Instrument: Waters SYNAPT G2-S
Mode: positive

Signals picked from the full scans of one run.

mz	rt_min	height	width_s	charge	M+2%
162.022	7.46	1.8e3	8	-	-
366.064	7.46	1.5e3	7	1	59
356.182	7.46	1.4e3	8	-	-
230.103	7.46	1.3e3	23	-	-
154.000	7.46	6.6e2	8	-	-
233.114	7.46	5.7e2	22	-	-
241.031	7.46	4.9e2	8	-	-
297.108	7.48	9.9e2	5	-	-
204.123	7.48	8.3e2	5	-	-
290.135	7.48	7.9e2	14	-	-
152.107	7.48	5.2e2	9	-	-
271.060	7.48	4.8e2	6	-	-
279.093	7.48	4.8e2	69	-	-
251.139	7.48	4.4e2	8	-	-
170.081	7.50	1.5e3	6	-	-
227.104	7.50	1.2e3	10	-	-
306.154	7.50	1.1e3	14	-	-
361.088	7.50	1.1e3	5	-	-
198.076	7.50	8.0e2	24	-	-
207.065	7.50	7.7e2	6	-	-
240.268	7.50	6.5e2	38	-	-
231.103	7.50	5.3e2	5	-	-
216.087	7.50	4.9e2	20	-	-
295.126	7.50	4.5e2	12	-	-
496.165	7.51	1.9e3	8	1	-
271.129	7.51	1.6e3	7	-	-
260.149	7.51	1.5e3	6	-	-
327.095	7.51	1.4e3	5	-	-
311.122	7.51	1.2e3	6	-	-
238.069	7.51	1.1e3	5	-	-
304.140	7.51	1.1e3	5	-	-
242.015	7.51	9.9e2	7	-	-
321.083	7.51	5.7e2	7	-	-
431.247	7.51	5.4e2	6	-	-
274.060	7.56	7.6e2	9	-	-
184.060	7.56	5.0e2	13	-	-
284.043	7.58	2.4e3	7	-	-
290.087	7.58	1.8e3	8	-	-
144.065	7.58	1.7e3	7	-	-
404.058	7.58	1.3e3	6	-	-
420.032	7.58	1.3e3	7	-	-
226.068	7.58	1.2e3	6	-	-
178.050	7.58	1.2e3	7	-	-
266.032	7.58	1.0e3	8	-	-
292.163	7.58	8.6e2	11	-	-
160.040	7.58	6.9e2	8	-	-
308.098	7.58	6.5e2	6	-	-
188.034	7.58	6.0e2	6	-	-
242.065	7.58	5.7e2	8	-	-
111.044	7.58	4.5e2	8	-	-
364.063	7.58	4.4e2	14	-	-
252.021	7.58	4.4e2	9	-	-
288.144	7.59	1.8e3	18	1	-
302.159	7.59	1.5e3	7	-	-
273.076	7.59	8.8e2	19	-	-
201.065	7.59	7.0e2	5	-	-
234.097	7.59	6.4e2	15	-	-
132.044	7.59	4.7e2	7	-	-
323.162	7.59	4.4e2	5	-	-
265.084	7.61	1.1e3	7	1	-
486.195	7.61	1.0e3	5	-	-
433.124	7.61	4.5e2	5	-	-
315.084	7.61	4.3e2	27	-	-
116.070	7.63	1.7e3	33	-	-
511.249	7.63	1.4e3	11	1	-
130.086	7.63	1.3e3	18	-	-
303.164	7.63	8.0e2	19	-	-
177.123	7.63	6.5e2	12	-	-
344.164	7.63	6.2e2	22	-	-
233.149	7.63	5.9e2	13	-	-
315.153	7.63	5.2e2	9	-	-
176.091	7.64	1.8e3	6	-	-
344.134	7.64	1.7e3	6	1	-
168.102	7.64	1.6e3	6	-	-
151.075	7.64	1.4e3	6	-	-
259.092	7.64	1.1e3	27	-	-
300.155	7.64	1.1e3	9	-	-
250.154	7.64	1.0e3	9	-	-
227.101	7.64	1.0e3	26	-	-
319.161	7.64	9.8e2	5	-	-
212.102	7.64	8.2e2	8	-	-
338.144	7.64	8.0e2	11	-	-
425.237	7.64	7.4e2	6	-	-
541.261	7.64	7.1e2	9	-	-
320.166	7.64	5.9e2	6	-	-
140.070	7.64	5.3e2	12	-	-
248.094	7.64	5.1e2	6	-	-
440.212	7.66	1.3e3	23	1	-
171.076	7.66	1.1e3	26	-	-
312.155	7.66	1.0e3	8	-	-
231.069	7.66	9.7e2	5	-	-
207.065	7.66	9.6e2	6	-	-
211.071	7.66	8.6e2	26	-	-
542.258	7.66	7.2e2	17	-	-
258.097	7.68	1.1e3	5	-	-
312.106	7.68	9.3e2	7	-	-
126.022	7.68	8.4e2	17	-	-
238.038	7.68	8.2e2	8	-	-
297.095	7.68	5.6e2	16	-	-
328.082	7.68	5.2e2	8	-	-
251.138	7.68	5.0e2	11	-	-
269.025	7.68	5.0e2	8	-	-
288.082	7.68	4.9e2	8	-	-
272.124	7.68	4.9e2	19	-	-
127.086	7.68	4.9e2	17	-	-
128.071	7.68	4.6e2	28	-	-
472.108	7.68	4.5e2	15	-	-
234.133	7.70	6.2e2	4	-	-
197.080	7.70	6.0e2	9	-	-
148.060	7.70	4.9e2	7	-	-
431.252	7.70	4.4e2	7	-	-
255.084	7.71	8.6e2	12	-	-
102.055	7.71	5.4e2	11	-	-
639.117	7.71	5.1e2	18	-	-
172.061	7.71	4.7e2	4	-	-
155.081	7.73	1.8e3	20	-	-
302.055	7.73	1.1e3	9	-	-
270.101	7.73	9.4e2	14	-	-
786.362	7.73	7.6e2	7	-	-
210.038	7.73	5.0e2	5	-	-
142.050	7.75	2.2e3	6	1	-
266.032	7.75	1.8e3	6	-	-
568.270	7.75	1.7e3	20	1	-
302.052	7.75	1.7e3	6	-	-
124.039	7.75	8.1e2	6	-	-
270.097	7.75	7.4e2	14	-	-
109.076	7.75	6.5e2	23	-	-
170.044	7.75	5.8e2	7	-	-
197.140	7.75	5.1e2	6	-	-
224.102	7.75	5.0e2	8	-	-
304.139	7.75	4.6e2	5	-	-
195.043	7.76	1.0e3	6	-	-
360.129	7.76	8.3e2	4	-	-
467.248	7.76	7.3e2	6	-	-
598.280	7.76	6.6e2	15	-	-
301.150	7.76	6.5e2	25	-	-
231.085	7.76	5.9e2	5	-	-
354.127	7.76	5.4e2	5	-	-
336.105	7.76	4.7e2	12	-	-
244.128	7.76	4.5e2	13	-	-
241.048	7.78	2.3e3	7	-	-
196.060	7.78	1.9e3	27	1	-
213.075	7.78	1.7e3	6	-	-
292.101	7.78	9.6e2	8	1	-
313.142	7.78	6.9e2	10	-	-
247.128	7.78	5.6e2	10	-	-
129.055	7.78	5.6e2	5	-	-
302.134	7.80	1.0e3	26	1	-
384.152	7.80	9.5e2	11	-	-
408.179	7.80	9.3e2	8	-	-
653.135	7.80	6.6e2	6	-	-
365.142	7.80	6.0e2	15	-	-
231.097	7.83	2.4e3	26	-	-
126.055	7.83	2.2e3	60	1	-
271.059	7.83	2.0e3	6	1	-
319.161	7.83	1.6e3	6	1	-
192.101	7.84	2.2e3	12	1	-
351.175	7.84	1.7e3	9	-	-
342.118	7.84	1.3e3	12	-	-
258.096	7.84	1.3e3	6	-	-
623.122	7.84	7.2e2	8	-	-
212.091	7.84	6.6e2	7	-	-
211.144	7.84	4.9e2	18	-	-
195.076	7.84	4.8e2	23	-	-
276.106	7.84	4.7e2	8	-	-
179.071	7.86	1.2e3	7	-	-
295.129	7.86	6.8e2	5	-	-
129.066	7.86	6.5e2	8	-	-
376.196	7.86	5.9e2	8	-	-
157.060	7.88	2.4e3	9	-	-
213.087	7.88	9.5e2	23	-	-
317.170	7.88	7.8e2	6	-	-
439.140	7.88	4.6e2	15	-	-
786.362	7.90	9.3e2	6	-	-
281.111	7.90	8.7e2	5	-	-
237.133	7.90	7.4e2	5	-	-
455.114	7.90	6.0e2	8	-	-
270.065	7.90	5.4e2	7	-	-
352.185	7.90	5.3e2	6	-	-
387.223	7.90	4.9e2	7	-	-
342.202	7.90	4.8e2	5	-	-
318.165	7.90	4.5e2	12	-	-
542.255	7.91	8.7e2	11	1	-
204.134	7.91	7.9e2	16	-	-
270.062	7.91	7.2e2	12	-	-
255.102	7.91	5.9e2	13	-	-
180.101	7.91	5.2e2	14	-	-
111.055	7.91	5.0e2	10	-	-
110.071	7.93	2.2e3	6	-	-
217.071	7.93	2.0e3	5	-	-
199.060	7.93	1.7e3	6	-	-
310.175	7.93	7.5e2	29	-	-
355.072	7.93	7.0e2	5	-	-
203.055	7.93	5.4e2	4	-	-
141.102	7.93	5.1e2	16	-	-
180.076	7.93	5.1e2	7	-	-
343.065	7.93	4.9e2	5	-	-
253.079	7.93	4.4e2	10	-	-
156.076	7.95	1.5e3	8	-	-
491.080	7.95	1.1e3	14	-	-
328.186	7.95	8.0e2	7	-	-
181.108	7.95	7.1e2	5	-	-
164.082	7.95	6.8e2	10	-	-
475.105	7.95	6.4e2	7	-	-
233.113	7.95	6.0e2	6	-	-
304.148	7.95	5.7e2	7	-	-
303.168	7.95	5.1e2	14	-	-
309.143	7.96	6.3e2	6	-	-
278.098	7.96	5.9e2	9	-	-
321.080	7.96	5.5e2	8	-	-
114.066	7.98	1.4e3	15	-	-
527.157	7.98	9.7e2	6	-	-
127.039	7.98	7.5e2	10	-	-
163.060	7.98	6.1e2	18	-	-
325.112	7.98	5.1e2	12	-	-
323.126	7.98	4.9e2	5	-	-
459.196	7.98	4.6e2	14	-	-
311.123	8.00	1.2e3	5	-	-
543.130	8.00	6.6e2	10	-	-
749.284	8.00	6.2e2	14	-	-
330.081	8.00	4.5e2	7	-	-
313.139	8.02	1.3e3	18	-	-
333.165	8.02	8.7e2	21	-	-
134.045	8.02	6.7e2	6	-	-
771.362	8.02	6.3e2	5	-	-
329.060	8.02	5.9e2	7	-	-
281.123	8.02	4.3e2	4	-	-
223.119	8.03	1.9e3	4	-	-
347.071	8.03	1.7e3	5	-	-
298.122	8.03	1.4e3	13	1	25
410.165	8.03	1.3e3	8	-	-
237.134	8.03	1.1e3	5	-	-
376.195	8.03	8.6e2	5	-	-
258.144	8.03	5.6e2	10	-	-
259.091	8.03	5.0e2	18	-	-
285.070	8.03	4.3e2	21	-	-
430.170	8.05	1.4e3	6	-	-
195.112	8.05	1.1e3	6	-	-
370.136	8.05	5.8e2	8	-	-
154.086	8.05	5.6e2	17	-	-
100.039	8.05	5.6e2	9	-	-
758.218	8.05	4.3e2	51	-	-
355.073	8.07	8.0e2	6	-	-
323.160	8.07	7.6e2	8	-	-
343.061	8.07	7.5e2	7	-	-
240.086	8.07	7.1e2	6	-	-
140.034	8.07	6.2e2	12	-	-
367.168	8.07	5.8e2	16	-	-
122.024	8.07	4.7e2	8	-	-
385.120	8.10	4.3e2	7	-	-
183.065	8.11	2.4e3	5	-	-
165.055	8.11	1.9e3	7	-	-
376.123	8.11	1.1e3	7	1	-
384.118	8.11	6.0e2	8	-	-
381.079	8.11	5.1e2	13	-	-
154.049	8.11	4.7e2	12	-	-
304.147	8.11	4.3e2	9	-	-
144.065	8.13	2.1e3	7	-	-
137.060	8.13	1.0e3	8	-	-
162.076	8.13	8.9e2	8	-	-
166.086	8.13	7.9e2	16	-	-
351.180	8.13	7.6e2	4	-	-
397.051	8.13	5.8e2	8	-	-
244.165	8.13	4.6e2	13	-	-
283.128	8.15	2.3e3	8	1	-
304.153	8.15	8.3e2	18	-	-
320.170	8.15	5.7e2	6	-	-
232.140	8.15	5.3e2	9	-	-
655.278	8.15	4.9e2	5	-	-
813.369	8.15	4.6e2	6	-	-
330.118	8.16	1.8e3	16	1	-
623.122	8.16	1.6e3	4	-	-
262.147	8.16	1.4e3	7	-	-
453.233	8.16	1.3e3	6	-	-
749.278	8.16	9.3e2	16	1	-
474.184	8.16	5.2e2	7	-	-
293.149	8.16	5.1e2	10	-	-
138.055	8.18	7.8e2	19	-	-
296.161	8.18	5.5e2	5	-	-
457.111	8.18	5.4e2	7	-	-
348.070	8.20	1.1e3	6	-	-
367.174	8.20	8.2e2	24	-	-
379.115	8.20	5.8e2	4	-	-
112.075	8.20	5.3e2	6	-	-
219.097	8.20	5.0e2	10	-	-
329.047	8.22	2.0e3	6	-	-
391.026	8.22	1.5e3	6	1	-
375.052	8.22	1.3e3	5	-	-
141.018	8.22	9.5e2	6	-	-
210.076	8.22	4.8e2	16	-	-
384.114	8.23	2.0e3	5	-	-
252.073	8.23	1.3e3	5	-	-
232.118	8.23	1.0e3	5	-	-
315.130	8.23	7.6e2	5	-	-
494.148	8.23	5.9e2	4	-	-
329.146	8.23	5.6e2	5	-	-
584.266	8.25	6.7e2	10	-	-
300.047	8.25	5.6e2	7	-	-
338.086	8.25	4.6e2	9	-	-
159.076	8.27	2.0e3	7	-	-
227.064	8.27	5.9e2	5	-	-
453.233	8.28	2.0e3	4	1	-
204.086	8.28	6.8e2	18	-	-
709.248	8.28	5.6e2	6	-	-
212.055	8.30	1.3e3	5	-	-
338.144	8.30	7.6e2	40	-	-
279.133	8.30	7.3e2	9	1	-
246.096	8.30	6.8e2	7	-	-
472.193	8.32	5.9e2	9	-	-
268.129	8.32	5.8e2	6	-	-
226.071	8.34	1.1e3	8	-	-
215.139	8.34	6.4e2	5	-	-
338.087	8.34	5.7e2	6	1	-
177.032	8.36	1.7e3	6	-	-
243.097	8.36	8.7e2	30	-	-
320.033	8.36	7.9e2	6	-	-
421.144	8.36	4.5e2	5	-	-
365.104	8.36	4.5e2	18	-	-
213.122	8.36	4.3e2	16	-	-
342.117	8.38	2.4e3	6	-	-
130.050	8.38	1.5e3	7	-	-
235.020	8.38	9.9e2	7	-	-
237.159	8.38	9.4e2	13	-	-
245.149	8.38	8.6e2	15	-	-
184.108	8.38	7.2e2	11	-	-
227.138	8.38	6.8e2	14	-	-
353.170	8.38	5.7e2	8	-	-
802.218	8.38	4.5e2	7	-	-
487.161	8.40	6.7e2	10	-	-
483.243	8.40	5.7e2	6	-	-
625.291	8.40	5.5e2	15	1	-
384.092	8.40	5.1e2	10	-	-
263.159	8.42	7.6e2	14	-	-
368.180	8.42	6.8e2	11	-	-
342.140	8.42	6.6e2	15	-	-
187.143	8.42	6.1e2	9	-	-
310.138	8.42	4.6e2	11	-	-
289.090	8.42	4.4e2	16	-	-
128.071	8.42	4.3e2	14	-	-
514.081	8.43	1.5e3	6	-	-
352.160	8.43	9.5e2	14	-	-
228.097	8.43	9.2e2	13	-	-
487.164	8.43	7.3e2	22	1	-
504.189	8.43	6.9e2	12	-	-
256.081	8.43	6.5e2	9	-	-
258.108	8.43	6.3e2	9	-	-
236.148	8.43	5.0e2	21	-	-
247.092	8.43	5.0e2	18	-	-
288.119	8.43	4.7e2	10	-	-
342.166	8.43	4.6e2	11	-	-
505.173	8.43	4.6e2	12	-	-
322.149	8.43	4.3e2	11	-	-
291.154	8.45	1.6e3	8	1	-
145.049	8.45	1.6e3	22	-	-
130.086	8.45	1.2e3	14	-	-
144.065	8.45	1.1e3	6	-	-
515.142	8.45	7.6e2	8	1	-
289.150	8.45	6.6e2	14	-	-
379.180	8.45	6.4e2	9	-	-
402.132	8.45	5.8e2	9	-	-
244.095	8.45	5.4e2	10	-	-
200.055	8.45	4.9e2	6	-	-
273.145	8.45	4.3e2	10	-	-
171.076	8.45	4.3e2	5	-	-
309.165	8.47	1.8e3	8	1	-
217.082	8.47	1.5e3	5	-	-
133.097	8.47	1.3e3	7	-	-
347.154	8.47	1.1e3	4	-	-
543.239	8.47	1.0e3	11	1	-
279.154	8.47	9.7e2	11	-	-
235.092	8.47	9.0e2	4	-	-
115.086	8.47	8.9e2	8	-	-
610.279	8.47	8.6e2	10	1	-
127.039	8.47	7.6e2	15	-	-
290.096	8.47	7.3e2	5	-	-
253.154	8.47	6.9e2	12	-	-
228.170	8.47	6.8e2	7	-	-
354.138	8.47	5.9e2	17	-	-
170.081	8.47	5.5e2	15	-	-
198.088	8.47	5.4e2	9	-	-
239.138	8.47	5.2e2	11	-	-
246.180	8.47	4.6e2	8	-	-
343.122	8.48	1.5e3	18	1	-
254.150	8.48	1.1e3	11	-	-
262.102	8.48	9.3e2	6	-	-
173.055	8.48	8.1e2	5	-	-
402.140	8.48	6.2e2	8	-	-
225.123	8.48	5.2e2	15	-	-
156.076	8.48	5.0e2	9	-	-
158.092	8.48	4.9e2	6	-	-
342.137	8.48	4.3e2	7	-	-
278.122	8.50	1.3e3	8	-	-
260.088	8.50	1.1e3	4	-	-
114.066	8.50	1.0e3	8	-	-
253.092	8.50	1.0e3	5	-	-
278.086	8.50	6.4e2	10	-	-
213.048	8.50	5.5e2	15	-	-
242.078	8.50	5.4e2	4	-	-
184.096	8.50	4.3e2	8	-	-
374.128	8.52	1.4e3	4	-	-
